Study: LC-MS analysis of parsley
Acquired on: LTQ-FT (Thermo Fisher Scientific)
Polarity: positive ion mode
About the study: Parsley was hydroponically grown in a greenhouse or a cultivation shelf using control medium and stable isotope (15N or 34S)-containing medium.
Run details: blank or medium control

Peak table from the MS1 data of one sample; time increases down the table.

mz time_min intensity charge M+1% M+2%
483.723 102.43 1.2e4 - - -
581.581 102.46 2.6e4 - - -
650.002 102.46 2.6e4 - - -
526.190 102.46 2.5e4 - - -
962.247 102.46 2.3e4 - - -
613.887 102.46 2.0e4 - - -
516.974 102.46 2.0e4 - - -
1104.972 102.46 1.7e4 - - -
847.069 102.46 1.5e4 - - -
849.989 102.46 1.3e4 - - -
615.794 102.46 1.1e4 - - -
841.127 102.46 1.1e4 - - -
580.333 102.46 9.7e3 - - -
843.098 102.49 3.0e4 - - -
271.188 102.49 2.6e4 - - -
613.692 102.49 1.1e4 - - -
581.571 102.53 2.9e4 - - -
964.828 102.53 2.6e4 - - -
649.988 102.53 2.6e4 - - -
562.953 102.53 2.5e4 - - -
480.431 102.53 1.9e4 - - -
561.196 102.53 1.8e4 - - -
479.851 102.53 1.1e4 - - -
483.073 102.53 1.1e4 - - -
409.256 102.53 1.1e4 - - -
649.975 102.56 2.6e4 - - -
517.718 102.56 2.1e4 - - -
677.023 102.56 2.1e4 - - -
736.635 102.56 2.1e4 - - -
748.644 102.56 1.8e4 - - -
526.165 102.56 1.8e4 - - -
560.322 102.56 1.8e4 - - -
562.073 102.56 1.7e4 - - -
1127.640 102.56 1.7e4 - - -
581.548 102.56 1.6e4 - - -
664.607 102.56 1.4e4 - - -
673.222 102.56 1.3e4 - - -
1054.300 102.56 1.3e4 - - -
649.961 102.56 1.2e4 - - -
482.102 102.56 1.2e4 - - -
278.248 102.56 1.2e4 - - -
966.123 102.56 1.1e4 - - -
352.321 102.60 6.6e5 1 18 2
374.303 102.60 1.4e5 1 20 -
383.363 102.60 5.0e4 1 23 -
703.636 102.60 4.2e4 1 43 -
725.618 102.60 3.8e4 1 46 -
581.560 102.60 3.0e4 - - -
410.374 102.60 2.4e4 - - -
266.233 102.60 2.2e4 - - -
613.867 102.60 2.0e4 - - -
390.277 102.60 2.0e4 1 38 -
480.421 102.60 2.0e4 - - -
552.482 102.60 1.5e4 - - -
397.379 102.60 1.5e4 - - -
335.295 102.60 1.4e4 - - -
454.265 102.60 1.0e4 - - -
452.385 102.63 1.8e4 - - -
526.172 102.63 1.1e4 - - -
502.266 102.63 1.1e4 - - -
650.007 102.67 2.4e4 - - -
1120.614 102.67 2.1e4 - - -
747.089 102.67 1.7e4 - - -
610.567 102.67 1.5e4 - - -
271.188 102.70 2.6e4 - - -
526.212 102.70 2.1e4 - - -
613.896 102.70 1.9e4 - - -
736.676 102.70 1.9e4 - - -
696.477 102.70 1.7e4 1 45 -
464.286 102.70 1.1e4 - - -
614.741 102.77 2.5e4 - - -
613.884 102.83 1.7e4 - - -
690.617 102.83 1.6e4 - - -
554.177 102.90 4.8e4 1 32 32
271.188 102.94 3.2e4 - - -
650.015 102.94 2.2e4 - - -
480.452 102.94 1.8e4 - - -
613.903 102.94 1.7e4 - - -
850.018 102.94 1.3e4 - - -
671.964 102.97 1.0e4 - - -
249.206 103.04 1.1e4 - - -
526.180 103.11 2.1e4 - - -
502.274 103.15 1.0e4 - - -
1381.198 103.23 2.0e4 - - -
1104.968 103.23 1.6e4 - - -
442.003 103.23 1.3e4 - - -
1227.729 103.30 1.2e4 - - -
581.571 103.33 3.2e4 - - -
526.188 103.33 2.9e4 - - -
649.993 103.33 2.6e4 - - -
480.432 103.33 2.1e4 - - -
736.656 103.33 1.9e4 - - -
441.998 103.33 1.5e4 - - -
849.980 103.33 1.3e4 - - -
409.259 103.33 1.2e4 - - -
1004.517 103.33 1.2e4 - - -
920.809 103.33 9.8e3 - - -
1343.884 103.37 1.2e4 - - -
581.604 103.44 2.8e4 - - -
650.030 103.44 2.6e4 - - -
480.458 103.44 2.1e4 - - -
736.689 103.44 1.8e4 - - -
536.166 103.47 3.3e4 1 39 -
1105.015 103.47 1.5e4 - - -
557.095 103.47 1.4e4 - - -
581.597 103.51 2.3e4 - - -
526.208 103.51 1.9e4 - - -
552.518 103.51 1.2e4 - - -
376.233 103.54 1.0e4 - - -
581.587 103.58 3.0e4 - - -
526.199 103.58 2.7e4 - - -
650.005 103.58 2.5e4 - - -
480.443 103.58 2.1e4 - - -
613.895 103.58 2.1e4 - - -
736.666 103.58 1.9e4 - - -
442.007 103.58 1.4e4 - - -
849.995 103.58 1.3e4 - - -
409.266 103.58 1.1e4 - - -
1004.539 103.58 1.0e4 - - -
1104.987 103.62 1.6e4 - - -
1056.297 103.62 1.3e4 - - -
249.206 103.62 1.1e4 - - -
581.573 103.65 2.1e4 - - -
266.233 103.65 2.0e4 - - -
526.211 103.72 3.0e4 - - -
736.688 103.72 2.1e4 - - -
552.521 103.72 1.7e4 - - -
442.018 103.72 1.2e4 - - -
409.277 103.72 1.1e4 - - -
613.915 103.76 1.4e4 - - -
846.073 103.76 1.3e4 - - -
581.612 103.76 1.1e4 - - -
526.221 103.76 1.0e4 - - -
650.016 103.79 2.6e4 - - -
480.447 103.79 2.1e4 - - -
613.905 103.79 2.1e4 - - -
1381.231 103.79 1.9e4 - - -
1122.362 103.79 1.6e4 - - -
352.321 103.83 2.4e4 1 29 -
456.405 103.86 1.1e4 - - -
581.572 103.90 3.1e4 - - -
526.186 103.90 2.9e4 - - -
480.432 103.90 2.2e4 - - -
736.650 103.90 1.8e4 - - -
789.269 103.90 1.0e4 - - -
649.989 103.97 2.7e4 - - -
613.880 103.97 2.1e4 - - -
581.560 103.97 1.3e4 - - -
526.176 103.97 1.1e4 - - -
926.269 103.97 1.1e4 - - -
649.974 103.97 1.0e4 - - -
552.503 104.04 1.3e4 - - -
526.195 104.07 2.4e4 - - -
480.440 104.07 1.6e4 - - -
849.998 104.07 1.3e4 - - -
442.005 104.07 1.0e4 - - -
502.284 104.11 9.7e3 - - -
750.206 104.14 2.4e4 - - -
1055.300 104.18 1.3e4 - - -
552.511 104.21 2.0e4 - - -
442.011 104.21 1.5e4 - - -
409.270 104.21 1.4e4 - - -
581.592 104.25 3.3e4 - - -
650.010 104.25 3.0e4 - - -
526.202 104.25 2.8e4 - - -
613.900 104.25 2.1e4 - - -
736.675 104.25 2.0e4 - - -
690.635 104.25 1.8e4 - - -
789.293 104.25 1.1e4 - - -
256.264 104.28 1.4e4 - - -
442.013 104.28 1.2e4 - - -
526.211 104.39 2.4e4 - - -
925.272 104.43 1.8e4 - - -
736.694 104.43 1.7e4 - - -
552.526 104.43 1.5e4 - - -
924.272 104.46 1.9e4 - - -
649.991 104.50 1.6e4 - - -
526.189 104.50 1.6e4 - - -
266.233 104.53 2.3e4 - - -
581.610 104.57 2.5e4 - - -
526.220 104.57 2.1e4 - - -
834.541 104.57 1.5e4 1 48 -
442.025 104.57 1.2e4 - - -
376.233 104.60 9.8e3 - - -
581.585 104.64 2.5e4 - - -
526.199 104.64 2.4e4 - - -
1227.756 104.64 1.1e4 - - -
613.893 104.67 1.9e4 - - -
680.481 104.71 2.1e4 - - -
736.706 104.71 1.4e4 - - -
454.265 104.71 1.1e4 - - -
526.205 104.74 2.5e4 - - -
354.337 104.74 1.7e4 - - -
690.642 104.74 1.4e4 - - -
552.515 104.74 1.4e4 - - -
502.288 104.74 1.0e4 - - -
282.279 104.78 3.8e4 1 16 -
494.297 104.78 1.0e4 - - -
266.233 104.81 2.3e4 - - -
1381.232 104.81 1.7e4 - - -
